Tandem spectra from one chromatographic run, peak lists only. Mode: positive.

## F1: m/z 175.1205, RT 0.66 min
168.054 : 34, 160.079 : 37, 156.143 : 44, 147.105 : 36, 146.097 : 76, 144.078 : 100, 136.088 : 32, 136.044 : 33, 132.076 : 45, 130.065 : 64, 128.050 : 33, 127.079 : 33, 123.042 : 59, 107.072 : 45, 106.063 : 77, 104.044 : 36, 103.051 : 43, 60.085 : 38

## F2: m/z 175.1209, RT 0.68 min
165.067 : 59, 160.076 : 68, 148.041 : 47, 146.096 : 43, 145.086 : 50, 144.080 : 100, 144.044 : 42, 143.064 : 45, 141.072 : 44, 132.079 : 93, 130.064 : 50, 117.060 : 45, 113.071 : 68, 110.007 : 43, 106.995 : 43, 105.072 : 51, 102.090 : 44, 96.083 : 50

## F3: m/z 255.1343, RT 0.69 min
210.110 : 22, 191.118 : 23, 176.106 : 17, 175.124 : 32, 163.123 : 16, 162.052 : 15, 160.071 : 14, 159.095 : 14, 158.095 : 14, 148.111 : 100, 146.094 : 20, 135.096 : 14, 134.094 : 16, 133.086 : 19, 132.076 : 19, 126.054 : 18, 124.036 : 19, 120.080 : 18

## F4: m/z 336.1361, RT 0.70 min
279.073 : 25, 264.111 : 25, 246.110 : 31, 208.072 : 33, 207.087 : 38, 203.110 : 24, 188.129 : 23, 181.056 : 28, 164.081 : 27, 156.076 : 59, 155.067 : 23, 145.062 : 25, 132.102 : 26, 129.099 : 36, 123.050 : 26, 120.083 : 38, 111.079 : 25, 110.071 : 100

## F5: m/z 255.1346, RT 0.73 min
210.111 : 13, 176.124 : 10, 175.122 : 33, 164.106 : 19, 160.074 : 18, 158.095 : 12, 150.092 : 12, 148.111 : 100, 148.075 : 11, 147.091 : 10, 133.088 : 11, 126.056 : 12, 124.040 : 11, 123.043 : 12, 120.081 : 28, 109.077 : 11, 103.058 : 15, 96.082 : 12

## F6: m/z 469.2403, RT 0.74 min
469.236 : 32, 467.165 : 19, 451.233 : 22, 338.144 : 24, 321.130 : 23, 320.133 : 28, 307.120 : 19, 307.090 : 21, 280.097 : 20, 260.141 : 19, 227.107 : 19, 210.102 : 24, 209.101 : 100, 201.089 : 22, 181.108 : 77, 175.120 : 25, 141.105 : 19, 110.070 : 83

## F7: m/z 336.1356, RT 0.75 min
321.148 : 19, 292.104 : 22, 253.090 : 32, 225.096 : 18, 224.096 : 15, 208.066 : 22, 191.121 : 16, 191.087 : 18, 190.063 : 19, 186.099 : 15, 164.082 : 16, 159.073 : 16, 156.076 : 36, 152.069 : 19, 150.057 : 20, 134.058 : 19, 120.079 : 19, 110.071 : 100

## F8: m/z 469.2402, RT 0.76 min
469.236 : 32, 320.134 : 24, 244.095 : 22, 242.102 : 30, 233.097 : 19, 221.058 : 37, 210.101 : 28, 209.102 : 81, 207.110 : 20, 202.093 : 20, 201.120 : 21, 182.107 : 19, 181.107 : 80, 136.084 : 19, 129.066 : 20, 127.043 : 22, 119.047 : 22, 110.070 : 100

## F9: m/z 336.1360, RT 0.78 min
310.111 : 13, 301.057 : 18, 282.118 : 15, 264.109 : 18, 235.082 : 19, 232.060 : 17, 225.089 : 17, 224.103 : 13, 208.073 : 27, 186.094 : 14, 173.059 : 14, 156.137 : 13, 156.076 : 39, 139.036 : 13, 136.080 : 16, 130.048 : 13, 122.070 : 16, 110.071 : 100

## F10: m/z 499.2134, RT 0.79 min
499.221 : 22, 481.203 : 22, 384.177 : 19, 333.090 : 21, 285.094 : 19, 281.059 : 20, 253.090 : 28, 235.084 : 19, 225.097 : 37, 221.058 : 29, 182.082 : 20, 164.082 : 28, 156.076 : 100, 141.102 : 18, 130.089 : 26, 118.083 : 20, 114.066 : 19, 110.069 : 30

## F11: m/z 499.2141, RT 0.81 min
499.208 : 24, 402.238 : 27, 384.187 : 27, 364.014 : 21, 343.152 : 22, 338.136 : 21, 277.093 : 29, 253.090 : 27, 236.073 : 24, 225.095 : 100, 221.056 : 33, 210.079 : 22, 209.105 : 22, 164.079 : 60, 156.075 : 82, 130.086 : 23, 110.070 : 39, 95.057 : 23

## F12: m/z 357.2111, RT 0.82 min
357.208 : 28, 355.143 : 26, 327.214 : 25, 312.112 : 29, 278.130 : 26, 250.079 : 25, 211.107 : 100, 210.120 : 26, 173.163 : 26, 169.095 : 32, 158.088 : 29, 153.100 : 31, 141.101 : 48, 136.079 : 35, 130.051 : 28, 129.101 : 55, 110.069 : 39, 105.070 : 25

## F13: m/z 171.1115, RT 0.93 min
162.052 : 13, 149.041 : 12, 148.040 : 44, 145.051 : 19, 144.041 : 17, 127.981 : 12, 125.049 : 15, 125.020 : 12, 124.078 : 12, 123.045 : 100, 118.920 : 12, 116.027 : 12, 115.055 : 21, 114.944 : 12, 113.963 : 16, 109.968 : 29, 106.043 : 15, 95.049 : 27

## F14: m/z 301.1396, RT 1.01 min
257.061 : 21, 256.092 : 18, 221.056 : 46, 211.108 : 20, 204.031 : 22, 191.078 : 20, 186.088 : 100, 185.080 : 65, 179.017 : 19, 178.090 : 26, 160.071 : 20, 140.070 : 19, 130.090 : 19, 123.044 : 28, 119.049 : 19, 110.070 : 22, 108.068 : 25, 107.059 : 20

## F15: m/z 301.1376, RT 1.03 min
282.117 : 27, 222.070 : 37, 221.057 : 48, 204.026 : 40, 195.008 : 26, 194.080 : 21, 186.088 : 100, 185.082 : 64, 180.062 : 29, 178.083 : 23, 168.053 : 22, 167.054 : 26, 165.085 : 25, 148.073 : 21, 142.088 : 25, 120.080 : 21, 110.069 : 39, 107.061 : 25

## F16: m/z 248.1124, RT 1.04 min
248.110 : 100, 234.085 : 24, 231.103 : 36, 230.099 : 68, 217.095 : 67, 216.085 : 41, 215.077 : 92, 214.072 : 40, 202.071 : 75, 185.053 : 22, 175.077 : 27, 164.078 : 33, 156.079 : 52, 136.036 : 25, 129.068 : 24, 120.079 : 26, 110.069 : 83, 95.057 : 40

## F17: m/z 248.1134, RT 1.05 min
248.114 : 62, 231.103 : 17, 230.104 : 100, 218.100 : 22, 217.095 : 23, 216.084 : 25, 215.079 : 54, 214.071 : 30, 207.088 : 14, 202.072 : 74, 201.105 : 15, 189.097 : 19, 181.110 : 15, 146.062 : 15, 136.081 : 18, 130.068 : 14, 120.041 : 16, 110.072 : 79

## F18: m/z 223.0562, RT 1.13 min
202.016 : 37, 201.046 : 18, 186.089 : 100, 185.081 : 56, 184.004 : 26, 179.002 : 34, 175.078 : 18, 170.985 : 24, 161.105 : 16, 160.990 : 76, 144.077 : 18, 134.061 : 26, 120.078 : 19, 119.047 : 21, 108.070 : 84, 107.061 : 42, 103.055 : 23, 97.968 : 22

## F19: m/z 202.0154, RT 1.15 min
188.070 : 28, 184.002 : 16, 179.000 : 39, 170.060 : 22, 160.987 : 18, 146.060 : 100, 144.079 : 43, 143.073 : 61, 142.066 : 43, 132.079 : 22, 130.068 : 15, 118.065 : 98, 117.058 : 23, 115.055 : 43, 115.033 : 17, 94.973 : 12, 91.053 : 15, 56.896 : 12

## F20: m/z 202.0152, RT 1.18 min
188.073 : 16, 178.999 : 45, 170.061 : 23, 160.989 : 29, 159.095 : 22, 146.061 : 64, 144.081 : 49, 143.074 : 42, 142.065 : 22, 132.080 : 56, 130.063 : 16, 118.065 : 100, 117.056 : 38, 115.054 : 45, 98.958 : 14, 97.024 : 17, 96.974 : 15, 91.058 : 19

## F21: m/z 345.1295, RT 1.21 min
345.133 : 100, 327.120 : 98, 302.124 : 31, 285.105 : 23, 284.118 : 60, 277.130 : 22, 259.119 : 61, 232.111 : 23, 230.112 : 23, 209.140 : 24, 189.085 : 39, 185.064 : 23, 167.080 : 23, 151.075 : 24, 145.016 : 48, 132.044 : 27, 129.099 : 28, 127.007 : 85

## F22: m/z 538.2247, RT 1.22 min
538.224 : 35, 425.152 : 19, 408.133 : 28, 397.874 : 19, 342.096 : 21, 296.118 : 19, 296.063 : 19, 292.101 : 100, 271.100 : 25, 269.082 : 20, 266.055 : 20, 264.108 : 85, 247.720 : 20, 229.154 : 21, 222.088 : 21, 175.070 : 24, 130.084 : 19, 110.072 : 83

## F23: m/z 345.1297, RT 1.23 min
345.134 : 100, 328.122 : 21, 327.119 : 69, 302.128 : 35, 284.115 : 39, 259.116 : 34, 242.090 : 26, 194.070 : 26, 167.081 : 33, 163.027 : 21, 145.014 : 32, 136.075 : 23, 134.058 : 22, 132.045 : 26, 129.100 : 24, 127.006 : 55, 111.057 : 23, 110.069 : 23

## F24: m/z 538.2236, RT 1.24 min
538.226 : 33, 535.235 : 10, 425.149 : 13, 418.220 : 10, 384.187 : 11, 334.112 : 12, 321.233 : 11, 292.104 : 34, 264.107 : 55, 215.041 : 10, 205.101 : 13, 202.118 : 12, 188.066 : 21, 187.060 : 21, 163.039 : 23, 142.051 : 12, 111.071 : 10, 110.071 : 100

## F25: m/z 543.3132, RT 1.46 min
541.241 : 17, 408.098 : 17, 371.136 : 18, 344.164 : 16, 341.231 : 20, 329.083 : 17, 316.152 : 18, 300.048 : 18, 261.128 : 17, 250.130 : 17, 242.158 : 16, 213.158 : 29, 203.100 : 100, 200.055 : 16, 185.165 : 34, 180.115 : 17, 144.073 : 22, 106.051 : 16

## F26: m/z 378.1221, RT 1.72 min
378.123 : 100, 362.110 : 21, 361.117 : 20, 360.109 : 24, 354.404 : 17, 319.106 : 19, 303.134 : 21, 288.211 : 19, 196.094 : 19, 182.080 : 21, 181.053 : 22, 175.114 : 20, 159.094 : 17, 156.071 : 25, 146.097 : 22, 136.076 : 24, 120.083 : 33, 110.069 : 17

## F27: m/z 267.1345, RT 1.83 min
227.111 : 42, 221.133 : 14, 205.103 : 15, 203.117 : 13, 192.083 : 14, 185.092 : 15, 162.982 : 13, 160.080 : 16, 150.054 : 14, 139.076 : 14, 137.060 : 15, 136.075 : 15, 130.068 : 19, 129.103 : 18, 123.044 : 33, 120.081 : 100, 107.051 : 35, 103.053 : 35

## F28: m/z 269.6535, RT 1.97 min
244.137 : 23, 227.114 : 100, 210.107 : 20, 209.102 : 54, 190.092 : 17, 185.093 : 31, 164.082 : 17, 147.044 : 22, 138.063 : 25, 137.065 : 24, 136.075 : 52, 134.096 : 23, 124.050 : 20, 123.045 : 44, 115.086 : 19, 112.087 : 27, 96.047 : 18, 91.055 : 24

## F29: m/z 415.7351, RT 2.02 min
327.129 : 32, 323.118 : 32, 296.139 : 31, 284.120 : 31, 244.129 : 28, 234.073 : 44, 214.153 : 29, 214.121 : 41, 209.093 : 33, 190.087 : 24, 186.087 : 31, 185.168 : 54, 174.112 : 28, 159.124 : 25, 158.093 : 26, 157.096 : 38, 129.101 : 100, 114.055 : 25

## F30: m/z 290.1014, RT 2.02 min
290.103 : 26, 246.077 : 20, 231.077 : 23, 230.079 : 48, 212.073 : 19, 204.010 : 20, 180.996 : 27, 166.059 : 19, 162.984 : 50, 143.116 : 27, 136.073 : 19, 130.087 : 18, 127.085 : 19, 123.044 : 21, 120.077 : 18, 115.959 : 22, 108.049 : 32, 107.049 : 100

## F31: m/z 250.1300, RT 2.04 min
250.129 : 100, 232.117 : 61, 204.121 : 26, 191.036 : 14, 188.095 : 15, 187.097 : 25, 177.101 : 15, 176.096 : 38, 162.102 : 19, 162.071 : 16, 160.072 : 16, 157.060 : 18, 146.061 : 15, 139.048 : 21, 124.074 : 33, 115.959 : 21, 111.028 : 32, 107.050 : 30

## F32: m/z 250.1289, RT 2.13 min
250.131 : 100, 233.121 : 17, 232.119 : 79, 214.107 : 16, 209.099 : 16, 204.124 : 39, 190.054 : 14, 189.117 : 18, 189.062 : 15, 188.107 : 16, 187.096 : 27, 177.100 : 66, 176.092 : 33, 149.081 : 26, 144.078 : 18, 134.094 : 15, 115.959 : 27, 110.070 : 16

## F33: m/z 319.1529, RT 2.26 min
302.128 : 20, 277.130 : 100, 260.113 : 16, 259.118 : 29, 231.077 : 28, 207.079 : 18, 204.114 : 22, 202.100 : 23, 188.071 : 22, 160.115 : 20, 159.113 : 71, 159.085 : 18, 132.048 : 17, 129.105 : 16, 128.116 : 20, 118.088 : 16, 114.093 : 15, 110.075 : 26

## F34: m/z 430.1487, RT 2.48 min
428.175 : 13, 428.144 : 11, 297.110 : 19, 241.083 : 11, 215.141 : 17, 213.087 : 16, 185.091 : 26, 179.073 : 17, 178.074 : 100, 168.065 : 24, 166.053 : 11, 159.097 : 16, 157.135 : 11, 148.042 : 14, 146.027 : 11, 129.102 : 16, 120.044 : 27, 116.071 : 11

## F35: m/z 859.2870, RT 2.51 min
859.290 : 24, 841.274 : 13, 583.196 : 8, 508.314 : 8, 472.149 : 18, 443.088 : 9, 423.140 : 11, 344.124 : 10, 325.106 : 10, 297.110 : 17, 276.125 : 9, 263.102 : 11, 241.083 : 12, 196.060 : 9, 179.077 : 17, 178.072 : 100, 148.040 : 15, 120.041 : 13

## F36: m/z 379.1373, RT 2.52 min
286.095 : 39, 247.101 : 11, 246.101 : 22, 242.103 : 12, 241.082 : 11, 240.089 : 28, 234.126 : 39, 233.129 : 11, 230.103 : 19, 230.080 : 13, 218.101 : 18, 217.091 : 14, 216.088 : 100, 205.091 : 12, 204.086 : 13, 181.049 : 11, 129.101 : 23, 121.063 : 10

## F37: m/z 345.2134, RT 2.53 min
265.053 : 14, 201.124 : 32, 200.139 : 30, 187.107 : 100, 186.122 : 30, 183.112 : 19, 170.099 : 18, 169.096 : 20, 165.072 : 14, 160.079 : 13, 142.088 : 36, 141.103 : 32, 137.061 : 27, 136.074 : 15, 130.065 : 18, 127.086 : 21, 116.071 : 19, 113.105 : 13

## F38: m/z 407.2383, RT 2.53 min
388.184 : 28, 371.218 : 25, 324.201 : 32, 323.197 : 50, 291.125 : 27, 277.182 : 24, 266.125 : 25, 258.096 : 24, 245.189 : 24, 230.139 : 100, 212.127 : 31, 210.113 : 24, 201.126 : 24, 196.136 : 40, 164.106 : 33, 129.102 : 32, 110.072 : 33, 98.099 : 27

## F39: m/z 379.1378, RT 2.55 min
379.140 : 14, 286.095 : 41, 258.099 : 16, 246.097 : 36, 240.090 : 43, 234.122 : 18, 230.103 : 22, 218.105 : 14, 217.094 : 27, 216.087 : 100, 204.087 : 15, 203.082 : 12, 169.136 : 13, 165.108 : 13, 150.057 : 17, 139.041 : 14, 129.102 : 28, 110.070 : 20

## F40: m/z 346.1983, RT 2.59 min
344.144 : 8, 265.164 : 8, 201.121 : 10, 200.139 : 10, 188.111 : 12, 187.108 : 100, 186.122 : 8, 180.027 : 7, 178.135 : 8, 169.097 : 15, 155.115 : 12, 152.076 : 10, 142.087 : 52, 132.102 : 11, 129.103 : 10, 127.088 : 26, 124.077 : 10, 110.072 : 15

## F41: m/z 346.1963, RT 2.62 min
302.142 : 6, 273.118 : 6, 240.070 : 7, 201.122 : 7, 188.113 : 7, 187.108 : 100, 180.085 : 8, 170.082 : 10, 169.096 : 7, 143.089 : 6, 142.085 : 51, 141.105 : 9, 136.073 : 6, 132.078 : 8, 130.084 : 6, 127.087 : 18, 122.061 : 6, 96.082 : 6

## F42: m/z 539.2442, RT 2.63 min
539.242 : 100, 519.198 : 14, 468.283 : 16, 468.213 : 50, 409.122 : 14, 397.171 : 14, 379.165 : 25, 362.108 : 15, 325.121 : 15, 294.139 : 14, 272.122 : 13, 240.135 : 15, 197.100 : 14, 189.090 : 15, 187.062 : 15, 159.071 : 13, 130.050 : 14, 127.046 : 16

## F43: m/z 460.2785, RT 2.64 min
458.178 : 26, 346.134 : 23, 316.148 : 29, 300.195 : 34, 278.062 : 25, 274.169 : 31, 266.102 : 31, 251.101 : 23, 187.107 : 100, 185.129 : 38, 185.060 : 33, 166.084 : 24, 161.092 : 29, 159.112 : 78, 157.131 : 36, 157.113 : 25, 130.085 : 38, 129.102 : 45

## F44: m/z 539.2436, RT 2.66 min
539.245 : 100, 468.208 : 56, 450.198 : 14, 397.172 : 25, 379.157 : 13, 371.192 : 12, 353.183 : 13, 295.164 : 12, 269.093 : 12, 245.096 : 13, 217.122 : 12, 205.085 : 12, 189.088 : 13, 187.061 : 23, 183.113 : 12, 163.034 : 16, 139.038 : 14, 126.059 : 13

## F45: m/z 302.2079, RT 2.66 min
285.201 : 30, 255.111 : 47, 239.110 : 32, 211.079 : 23, 208.000 : 22, 199.069 : 24, 195.092 : 47, 181.097 : 30, 176.110 : 24, 161.075 : 29, 157.135 : 100, 149.057 : 37, 147.056 : 28, 142.120 : 23, 139.045 : 35, 131.050 : 40, 129.103 : 26, 120.078 : 36

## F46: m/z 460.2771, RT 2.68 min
458.208 : 30, 271.150 : 23, 247.126 : 23, 238.121 : 26, 201.127 : 25, 197.134 : 19, 187.108 : 72, 185.130 : 43, 168.065 : 18, 161.089 : 26, 159.114 : 100, 157.136 : 61, 146.064 : 20, 131.050 : 19, 129.103 : 34, 129.065 : 18, 120.083 : 23, 114.090 : 18

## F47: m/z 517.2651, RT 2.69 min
459.124 : 23, 386.149 : 22, 357.177 : 100, 300.159 : 45, 282.147 : 23, 272.161 : 27, 254.150 : 43, 215.143 : 46, 205.100 : 24, 201.119 : 27, 187.073 : 37, 182.059 : 24, 173.129 : 28, 164.105 : 25, 160.063 : 31, 130.089 : 32, 129.102 : 28, 120.081 : 21

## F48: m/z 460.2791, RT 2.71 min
458.155 : 13, 318.099 : 13, 302.146 : 12, 300.192 : 34, 274.174 : 20, 212.101 : 13, 203.093 : 12, 197.130 : 18, 188.111 : 13, 187.108 : 74, 185.128 : 19, 185.055 : 16, 175.119 : 13, 161.092 : 46, 159.114 : 100, 129.102 : 25, 114.092 : 18, 110.071 : 15

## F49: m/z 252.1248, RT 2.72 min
240.123 : 19, 234.139 : 19, 211.996 : 12, 192.011 : 19, 191.035 : 16, 161.112 : 11, 161.062 : 15, 157.065 : 18, 150.055 : 18, 147.044 : 18, 146.094 : 15, 145.031 : 18, 139.061 : 13, 135.030 : 13, 129.097 : 17, 126.062 : 13, 123.043 : 12, 107.050 : 100

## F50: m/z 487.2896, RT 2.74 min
485.184 : 29, 357.186 : 35, 301.143 : 29, 243.131 : 25, 243.109 : 27, 242.151 : 100, 240.088 : 27, 231.113 : 28, 228.132 : 32, 215.135 : 27, 201.122 : 23, 200.142 : 25, 197.127 : 28, 188.072 : 25, 187.110 : 28, 183.108 : 30, 129.101 : 25, 110.070 : 29

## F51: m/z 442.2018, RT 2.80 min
369.179 : 35, 336.720 : 32, 316.135 : 32, 315.137 : 90, 298.113 : 46, 296.090 : 39, 269.129 : 100, 256.097 : 36, 254.123 : 32, 231.111 : 35, 228.133 : 45, 211.112 : 36, 195.077 : 35, 158.096 : 31, 150.053 : 32, 136.075 : 46, 117.104 : 32, 97.043 : 34

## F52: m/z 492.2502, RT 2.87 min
447.291 : 25, 290.117 : 56, 273.105 : 28, 272.108 : 54, 266.116 : 27, 219.078 : 30, 217.127 : 27, 209.053 : 27, 205.101 : 32, 203.065 : 36, 201.070 : 100, 191.080 : 37, 187.112 : 32, 159.078 : 32, 157.132 : 28, 143.118 : 26, 136.076 : 48, 110.073 : 32

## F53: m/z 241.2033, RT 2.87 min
215.095 : 22, 198.036 : 21, 193.016 : 27, 175.129 : 19, 170.064 : 20, 156.113 : 37, 152.017 : 22, 150.060 : 20, 148.111 : 100, 136.049 : 23, 126.052 : 29, 123.042 : 18, 120.062 : 20, 115.098 : 22, 114.091 : 66, 113.984 : 18, 113.106 : 23, 103.059 : 18

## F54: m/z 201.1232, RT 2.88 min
181.054 : 19, 166.028 : 24, 164.062 : 13, 154.054 : 15, 146.064 : 21, 141.053 : 13, 140.083 : 12, 140.049 : 100, 134.062 : 13, 131.972 : 14, 130.070 : 17, 125.024 : 64, 124.050 : 25, 123.042 : 14, 97.031 : 13, 96.939 : 12, 91.061 : 13, 48.981 : 14

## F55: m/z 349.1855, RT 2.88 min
349.185 : 100, 347.130 : 21, 329.117 : 17, 312.114 : 18, 301.123 : 25, 283.107 : 25, 255.116 : 20, 203.124 : 25, 195.085 : 19, 194.084 : 21, 191.089 : 34, 189.072 : 18, 159.090 : 19, 158.098 : 37, 146.060 : 17, 143.082 : 26, 136.077 : 30, 110.070 : 19

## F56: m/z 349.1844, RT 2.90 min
349.184 : 100, 329.113 : 14, 321.149 : 14, 301.122 : 13, 284.084 : 12, 273.112 : 12, 213.099 : 14, 211.087 : 25, 203.124 : 16, 192.086 : 14, 188.071 : 37, 181.053 : 13, 178.050 : 17, 170.055 : 17, 146.059 : 15, 143.082 : 36, 137.025 : 14, 110.071 : 17

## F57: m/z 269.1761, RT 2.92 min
233.154 : 48, 207.140 : 37, 179.107 : 85, 175.111 : 41, 173.132 : 65, 163.148 : 41, 163.113 : 35, 161.133 : 33, 151.113 : 38, 149.098 : 41, 147.117 : 33, 145.101 : 48, 135.080 : 41, 133.101 : 100, 131.084 : 47, 119.085 : 63, 107.086 : 45, 105.070 : 47

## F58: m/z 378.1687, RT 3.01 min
319.141 : 24, 263.140 : 37, 239.078 : 12, 219.087 : 11, 216.105 : 11, 213.089 : 24, 185.093 : 100, 175.091 : 13, 171.076 : 11, 166.086 : 12, 156.077 : 15, 146.060 : 14, 136.076 : 11, 134.097 : 13, 129.102 : 22, 123.046 : 11, 121.066 : 11, 120.081 : 28

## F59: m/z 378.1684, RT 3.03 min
362.149 : 9, 319.137 : 16, 269.102 : 8, 264.142 : 9, 263.141 : 46, 213.091 : 9, 201.125 : 10, 200.131 : 8, 186.094 : 9, 185.093 : 100, 171.078 : 9, 168.065 : 10, 139.088 : 14, 136.082 : 11, 129.104 : 23, 120.081 : 24, 116.071 : 9, 115.084 : 10

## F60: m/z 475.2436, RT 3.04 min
475.241 : 23, 387.169 : 23, 362.157 : 67, 316.158 : 28, 247.129 : 40, 230.081 : 28, 229.118 : 23, 222.116 : 24, 217.085 : 28, 201.123 : 50, 192.066 : 87, 187.147 : 22, 187.112 : 23, 174.053 : 88, 146.062 : 100, 129.104 : 35, 116.070 : 23, 112.086 : 37

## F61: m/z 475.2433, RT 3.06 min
475.245 : 28, 473.175 : 38, 362.155 : 26, 247.132 : 68, 231.063 : 32, 222.107 : 27, 215.142 : 28, 201.123 : 56, 192.066 : 34, 188.070 : 38, 187.144 : 25, 185.056 : 44, 175.122 : 25, 174.059 : 26, 171.113 : 27, 146.062 : 100, 132.103 : 33, 123.045 : 28

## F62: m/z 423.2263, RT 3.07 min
283.108 : 40, 247.111 : 72, 231.118 : 47, 226.118 : 39, 213.082 : 35, 202.088 : 46, 188.071 : 36, 167.121 : 38, 167.081 : 36, 159.093 : 46, 148.046 : 35, 146.066 : 43, 137.081 : 37, 136.077 : 100, 129.105 : 57, 127.033 : 33, 120.081 : 69, 110.073 : 56

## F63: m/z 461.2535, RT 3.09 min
417.256 : 29, 331.088 : 40, 231.069 : 29, 229.115 : 29, 217.084 : 33, 201.124 : 53, 187.111 : 34, 175.086 : 34, 173.128 : 49, 173.091 : 34, 157.062 : 41, 147.079 : 48, 136.076 : 30, 129.104 : 100, 120.081 : 28, 116.070 : 29, 110.072 : 41, 102.056 : 30

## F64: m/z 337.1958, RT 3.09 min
266.111 : 17, 258.071 : 15, 197.135 : 15, 191.122 : 22, 189.067 : 15, 185.082 : 18, 181.098 : 19, 169.103 : 16, 166.086 : 20, 151.043 : 16, 147.084 : 21, 139.039 : 16, 138.091 : 19, 134.098 : 16, 129.104 : 37, 120.082 : 100, 116.071 : 14, 110.073 : 25

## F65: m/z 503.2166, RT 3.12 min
478.202 : 28, 461.175 : 15, 433.178 : 20, 415.168 : 10, 387.172 : 9, 315.135 : 100, 298.111 : 16, 286.105 : 11, 269.128 : 65, 254.119 : 36, 253.117 : 10, 252.102 : 12, 207.113 : 11, 176.072 : 10, 136.076 : 38, 129.103 : 10, 120.081 : 35, 119.075 : 15

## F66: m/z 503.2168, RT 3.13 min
478.199 : 22, 461.176 : 14, 433.178 : 20, 316.137 : 11, 315.136 : 100, 298.109 : 26, 270.129 : 10, 269.130 : 73, 254.119 : 30, 253.118 : 13, 252.106 : 13, 223.109 : 10, 207.113 : 16, 146.061 : 14, 136.076 : 41, 134.060 : 10, 120.082 : 24, 119.074 : 21

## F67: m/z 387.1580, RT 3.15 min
387.158 : 100, 343.126 : 20, 301.117 : 13, 257.094 : 18, 253.135 : 12, 223.100 : 13, 206.110 : 13, 201.128 : 14, 192.070 : 12, 177.042 : 21, 159.034 : 15, 148.109 : 14, 141.024 : 28, 136.075 : 24, 130.087 : 14, 129.103 : 27, 120.080 : 16, 110.072 : 13

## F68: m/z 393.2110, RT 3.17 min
393.211 : 100, 350.145 : 7, 301.115 : 9, 300.109 : 30, 272.113 : 10, 246.097 : 10, 240.089 : 21, 239.071 : 7, 230.109 : 9, 217.092 : 9, 216.089 : 41, 206.090 : 7, 185.164 : 7, 136.079 : 11, 134.061 : 7, 129.102 : 13, 120.080 : 13, 110.071 : 9

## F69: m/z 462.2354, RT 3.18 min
460.214 : 32, 340.143 : 33, 331.085 : 100, 297.122 : 35, 266.158 : 36, 263.144 : 57, 247.113 : 32, 215.104 : 39, 201.088 : 32, 200.107 : 39, 187.108 : 97, 181.048 : 34, 176.075 : 31, 173.129 : 42, 156.073 : 41, 152.073 : 38, 136.079 : 38, 129.103 : 63

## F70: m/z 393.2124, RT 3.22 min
393.213 : 100, 391.194 : 9, 271.182 : 8, 248.100 : 9, 242.093 : 9, 226.082 : 11, 218.082 : 7, 205.099 : 8, 185.166 : 9, 183.081 : 15, 155.086 : 8, 143.119 : 8, 136.076 : 17, 129.103 : 14, 120.079 : 9, 116.074 : 7, 110.073 : 8, 95.063 : 7

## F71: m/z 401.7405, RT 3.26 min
337.212 : 33, 295.142 : 32, 252.106 : 39, 245.152 : 35, 222.104 : 39, 215.089 : 40, 200.140 : 48, 183.152 : 34, 183.117 : 33, 181.062 : 38, 168.063 : 42, 143.119 : 31, 137.063 : 43, 136.078 : 36, 129.103 : 100, 120.081 : 49, 110.071 : 57, 103.038 : 37

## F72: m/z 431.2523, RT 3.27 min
429.184 : 28, 429.127 : 19, 229.119 : 72, 203.140 : 48, 203.099 : 18, 201.125 : 100, 187.149 : 20, 187.111 : 24, 185.170 : 18, 183.113 : 37, 175.085 : 20, 173.128 : 19, 157.133 : 39, 155.119 : 24, 148.082 : 21, 136.073 : 21, 130.050 : 19, 120.081 : 22

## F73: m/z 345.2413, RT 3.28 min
326.118 : 16, 294.179 : 22, 266.095 : 21, 237.124 : 16, 200.068 : 17, 187.148 : 42, 186.150 : 100, 168.139 : 31, 159.090 : 23, 158.091 : 16, 147.116 : 15, 142.125 : 17, 141.065 : 16, 136.074 : 20, 129.102 : 24, 123.044 : 18, 120.083 : 32, 112.077 : 22

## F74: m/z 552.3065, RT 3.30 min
334.178 : 60, 246.181 : 28, 235.108 : 83, 219.148 : 32, 215.140 : 29, 213.157 : 29, 213.084 : 21, 207.114 : 100, 201.127 : 23, 189.087 : 29, 184.080 : 19, 183.088 : 22, 138.051 : 20, 136.078 : 57, 129.104 : 36, 120.082 : 27, 116.074 : 34, 110.073 : 29

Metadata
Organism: Homo sapiens
Instrument: maXis
Study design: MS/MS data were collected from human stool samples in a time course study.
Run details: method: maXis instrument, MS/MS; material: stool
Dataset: Human Stool Study from Human Stool
Keywords: Human, Time Course, Stool
